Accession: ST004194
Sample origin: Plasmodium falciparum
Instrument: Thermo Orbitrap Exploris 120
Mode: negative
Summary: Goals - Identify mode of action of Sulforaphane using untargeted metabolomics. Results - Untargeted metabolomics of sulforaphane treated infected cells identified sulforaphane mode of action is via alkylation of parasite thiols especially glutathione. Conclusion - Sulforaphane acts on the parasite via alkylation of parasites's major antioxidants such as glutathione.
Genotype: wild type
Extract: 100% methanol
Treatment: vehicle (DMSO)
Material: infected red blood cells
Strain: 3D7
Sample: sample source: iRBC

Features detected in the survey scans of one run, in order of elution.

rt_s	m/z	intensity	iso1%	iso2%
738	511.801	2.2e5	-	-
738	239.017	1.7e5	-	-
738	571.781	1.5e5	-	-
738	391.842	1.4e5	-	-
738	691.740	1.4e5	-	-
738	631.760	1.4e5	-	-
738	784.692	1.2e5	-	-
738	429.840	1.1e5	-	-
738	795.684	1.0e5	-	-
738	615.744	9.8e4	-	-
738	189.040	8.2e4	-	-
738	800.707	7.8e4	-	-
739	544.774	7.1e5	-	-
739	402.833	6.8e5	-	-
739	300.885	5.7e5	-	-
739	531.255	2.9e5	27	92
739	342.854	2.6e5	-	-
739	566.756	2.3e5	-	-
739	473.803	2.0e5	-	-
739	331.863	1.9e5	-	-
739	413.824	1.9e5	-	-
739	597.351	1.8e5	-	-
739	686.715	1.8e5	-	-
739	484.795	1.8e5	-	-
739	593.762	1.8e5	-	-
739	533.783	1.5e5	-	-
739	495.785	1.5e5	-	-
739	604.754	1.5e5	-	-
739	435.806	1.5e5	-	-
739	555.765	1.4e5	-	-
739	582.771	1.3e5	-	-
739	806.675	1.2e5	-	-
739	653.742	1.2e5	-	-
739	702.732	1.1e5	-	-
739	708.697	1.0e5	-	-
739	232.130	9.8e4	-	-
739	746.696	8.6e4	-	-
739	534.773	8.0e4	-	-
739	828.657	7.2e4	-	-
740	424.815	5.0e5	-	-
